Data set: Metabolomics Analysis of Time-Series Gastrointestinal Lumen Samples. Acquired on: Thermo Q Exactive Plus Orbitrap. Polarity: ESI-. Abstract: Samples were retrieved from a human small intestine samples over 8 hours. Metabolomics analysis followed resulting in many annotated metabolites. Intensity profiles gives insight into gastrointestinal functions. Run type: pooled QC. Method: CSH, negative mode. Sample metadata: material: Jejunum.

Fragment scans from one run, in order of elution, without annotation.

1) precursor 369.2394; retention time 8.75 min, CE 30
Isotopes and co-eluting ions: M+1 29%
[75.631|41 / 152.263|48 / 201.356|100 / 311.167|56]

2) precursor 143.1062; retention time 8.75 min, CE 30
[85.001|21 / 111.007|18 / 143.106|100]

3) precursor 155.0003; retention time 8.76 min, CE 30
[72.992|100 / 73.028|14 / 81.994|8 / 95.980|8]

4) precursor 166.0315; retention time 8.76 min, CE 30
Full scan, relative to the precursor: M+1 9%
[70.023|79 / 72.889|84 / 98.023|88 / 103.981|78 / 148.020|100]

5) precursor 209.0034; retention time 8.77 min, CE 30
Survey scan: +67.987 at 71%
[76.969|5 / 118.016|4 / 127.000|100 / 135.874|3 / 141.016|20 / 166.982|6 / 191.057|4 / 192.222|4 / 197.882|18]

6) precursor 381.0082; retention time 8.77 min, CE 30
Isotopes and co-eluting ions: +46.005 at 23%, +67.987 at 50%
[94.934|3 / 103.883|2 / 174.990|16 / 217.002|100 / 217.037|4]

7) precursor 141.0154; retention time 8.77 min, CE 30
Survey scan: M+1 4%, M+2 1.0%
[76.112|100 / 129.641|92]

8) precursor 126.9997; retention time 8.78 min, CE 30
[109.661|90 / 110.662|100]

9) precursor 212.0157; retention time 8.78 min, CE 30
[92.049|30 / 134.027|5 / 136.042|22 / 141.000|31 / 146.096|45 / 148.112|100 / 156.011|21]

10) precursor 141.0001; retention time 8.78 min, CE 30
[86.287|100 / 86.920|84 / 95.230|90 / 120.756|84]

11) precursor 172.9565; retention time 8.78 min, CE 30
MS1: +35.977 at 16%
[76.968|2 / 154.946|100 / 172.956|20]

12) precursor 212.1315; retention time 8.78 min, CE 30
[92.049|30 / 134.026|5 / 136.042|20 / 141.000|33 / 146.096|45 / 148.112|100 / 156.011|20]

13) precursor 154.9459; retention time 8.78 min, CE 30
[72.992|12 / 73.028|2 / 111.128|1 / 113.022|1 / 154.946|100]

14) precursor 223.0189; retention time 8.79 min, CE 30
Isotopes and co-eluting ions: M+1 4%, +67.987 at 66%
[99.005|5 / 141.015|100 / 141.052|4]

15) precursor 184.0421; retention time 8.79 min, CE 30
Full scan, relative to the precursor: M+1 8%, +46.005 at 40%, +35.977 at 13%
[76.968|5 / 94.979|4 / 166.032|9 / 182.026|1 / 184.042|100]

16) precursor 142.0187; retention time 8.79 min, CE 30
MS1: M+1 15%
[101.686|100 / 110.214|88 / 117.917|93 / 126.240|100 / 138.966|83]

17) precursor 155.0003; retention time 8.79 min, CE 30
[72.992|100 / 95.962|7 / 126.874|8]

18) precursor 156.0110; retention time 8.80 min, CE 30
[78.972|1 / 79.980|3 / 92.049|45 / 156.011|100]

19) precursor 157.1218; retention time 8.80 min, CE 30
[75.007|19 / 89.023|8 / 93.052|9 / 98.938|21 / 113.096|3 / 113.925|67 / 139.075|2 / 150.925|2 / 157.122|100]

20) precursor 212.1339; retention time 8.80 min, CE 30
[92.049|29 / 134.027|5 / 136.042|24 / 141.000|31 / 146.096|50 / 148.112|100 / 156.011|24 / 212.136|8]

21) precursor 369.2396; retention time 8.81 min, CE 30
[81.332|18 / 160.755|17 / 197.875|100 / 248.848|18]

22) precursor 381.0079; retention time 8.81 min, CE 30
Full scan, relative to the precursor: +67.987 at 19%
[174.991|14 / 201.226|4 / 201.245|3 / 209.998|3 / 217.002|100 / 217.039|10 / 221.924|3]

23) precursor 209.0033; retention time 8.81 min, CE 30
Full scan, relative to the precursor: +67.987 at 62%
[71.031|5 / 76.968|7 / 84.990|7 / 94.006|4 / 109.101|4 / 127.000|100 / 141.015|24 / 166.983|6 / 191.055|5]

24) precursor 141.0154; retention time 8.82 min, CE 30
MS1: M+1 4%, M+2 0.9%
[79.716|78 / 89.556|74 / 100.768|100]

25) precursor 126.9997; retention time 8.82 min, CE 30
[77.708|88 / 84.291|74 / 96.128|89 / 99.103|93 / 100.795|80 / 100.803|100]

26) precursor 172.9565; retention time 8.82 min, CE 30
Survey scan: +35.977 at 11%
[154.946|100 / 172.956|20]

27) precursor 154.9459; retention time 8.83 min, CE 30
[72.992|13 / 73.028|1 / 77.042|1 / 79.956|1 / 129.041|1 / 154.946|100]

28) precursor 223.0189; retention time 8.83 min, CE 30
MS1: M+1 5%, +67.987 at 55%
[99.005|2 / 141.015|100 / 141.052|4]

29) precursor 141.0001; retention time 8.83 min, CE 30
[86.927|84 / 94.107|70 / 96.890|91 / 100.098|78 / 103.938|72 / 103.960|74 / 108.061|72 / 118.943|73 / 119.051|78 / 122.022|84 / 125.829|92 / 130.154|100 / 130.169|69 / 130.870|95]

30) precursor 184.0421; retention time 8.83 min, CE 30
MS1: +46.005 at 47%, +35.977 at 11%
[76.969|6 / 94.979|2 / 161.013|1 / 166.031|9 / 184.042|100]

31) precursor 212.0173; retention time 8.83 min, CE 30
[92.049|28 / 134.026|6 / 136.042|21 / 141.000|34 / 146.096|43 / 148.112|100 / 156.011|19 / 212.013|6]

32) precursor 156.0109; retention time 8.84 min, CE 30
[78.972|2 / 79.980|1 / 92.049|45 / 156.011|100]

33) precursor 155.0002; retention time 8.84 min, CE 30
[72.992|100 / 73.028|10 / 76.995|8 / 79.956|9]

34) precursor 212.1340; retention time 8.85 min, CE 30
[92.049|33 / 136.042|20 / 141.000|35 / 146.096|45 / 148.112|100 / 156.011|24 / 212.137|6]

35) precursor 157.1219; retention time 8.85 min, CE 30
[75.007|20 / 89.023|5 / 93.052|4 / 96.975|2 / 98.938|24 / 113.096|4 / 113.925|67 / 157.122|100]

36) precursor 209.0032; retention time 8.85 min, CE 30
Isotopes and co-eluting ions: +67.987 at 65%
[84.989|5 / 127.000|100 / 127.036|5 / 141.016|23 / 151.840|4 / 154.962|3 / 166.982|13 / 191.056|6 / 201.125|5]

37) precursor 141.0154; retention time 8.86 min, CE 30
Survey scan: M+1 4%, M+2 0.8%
[82.303|91 / 127.258|89 / 136.626|100]

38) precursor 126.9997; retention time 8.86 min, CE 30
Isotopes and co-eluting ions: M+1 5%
[126.903|100]

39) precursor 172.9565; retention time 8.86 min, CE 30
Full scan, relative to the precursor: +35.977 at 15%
[76.968|2 / 154.946|100 / 172.956|20]

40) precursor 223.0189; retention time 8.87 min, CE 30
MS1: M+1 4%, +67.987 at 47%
[99.005|5 / 141.015|100 / 141.052|4]

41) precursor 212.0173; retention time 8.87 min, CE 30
[92.049|28 / 136.042|26 / 141.000|31 / 146.096|49 / 148.112|100 / 156.011|22]

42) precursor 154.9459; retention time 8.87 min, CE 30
[72.992|12 / 73.028|2 / 121.996|1 / 154.946|100]

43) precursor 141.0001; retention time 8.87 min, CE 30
[71.886|85 / 90.353|100 / 134.222|89]

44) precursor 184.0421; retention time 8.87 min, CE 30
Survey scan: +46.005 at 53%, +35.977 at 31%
[71.105|1 / 75.097|1 / 76.968|5 / 94.979|2 / 166.031|11 / 182.027|1 / 184.042|100]

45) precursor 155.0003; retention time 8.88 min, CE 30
[71.972|8 / 72.991|100 / 73.890|8]

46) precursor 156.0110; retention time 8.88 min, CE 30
[78.972|2 / 79.979|2 / 92.049|48 / 156.011|100]

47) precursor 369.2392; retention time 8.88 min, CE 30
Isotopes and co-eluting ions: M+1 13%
[72.774|78 / 84.689|77 / 202.262|100 / 363.467|94]

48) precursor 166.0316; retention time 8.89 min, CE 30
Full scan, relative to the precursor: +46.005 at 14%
[86.045|100]

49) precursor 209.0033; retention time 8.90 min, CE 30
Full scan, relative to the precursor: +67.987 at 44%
[75.105|4 / 76.969|8 / 84.079|4 / 88.090|4 / 122.051|4 / 127.000|100 / 141.016|21 / 166.983|6 / 191.055|7 / 201.119|7]

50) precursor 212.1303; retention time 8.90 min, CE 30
[92.049|29 / 136.042|23 / 141.000|31 / 146.096|45 / 148.112|100 / 156.011|19]

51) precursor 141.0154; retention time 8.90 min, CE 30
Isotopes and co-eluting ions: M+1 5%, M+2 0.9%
[90.940|89 / 101.600|100 / 108.281|97]

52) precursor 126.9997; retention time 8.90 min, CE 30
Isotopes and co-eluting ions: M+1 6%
[85.107|96 / 85.629|85 / 123.229|100]

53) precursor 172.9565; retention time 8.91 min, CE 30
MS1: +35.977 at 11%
[76.968|2 / 154.946|100 / 172.956|20]

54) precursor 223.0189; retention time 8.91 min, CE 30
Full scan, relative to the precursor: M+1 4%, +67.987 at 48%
[99.005|4 / 141.015|100 / 141.052|3]

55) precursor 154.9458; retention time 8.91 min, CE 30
[72.991|12 / 79.083|1 / 83.881|1 / 119.071|1 / 154.946|100]

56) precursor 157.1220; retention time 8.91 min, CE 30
[75.007|23 / 89.023|4 / 93.052|4 / 96.988|2 / 98.938|22 / 99.093|2 / 113.095|3 / 113.925|72 / 139.073|2 / 157.122|100]

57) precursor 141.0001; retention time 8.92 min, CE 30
[83.381|100 / 86.978|87 / 123.258|91]

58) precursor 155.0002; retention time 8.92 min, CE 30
[72.992|100 / 94.979|8 / 113.842|8 / 128.866|7 / 131.004|8]

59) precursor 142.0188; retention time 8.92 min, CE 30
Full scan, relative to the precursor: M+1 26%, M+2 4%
[72.765|100 / 102.788|76]

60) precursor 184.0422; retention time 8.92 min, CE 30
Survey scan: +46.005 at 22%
[76.969|6 / 94.979|4 / 108.030|1 / 166.032|9 / 182.027|1 / 184.042|100]
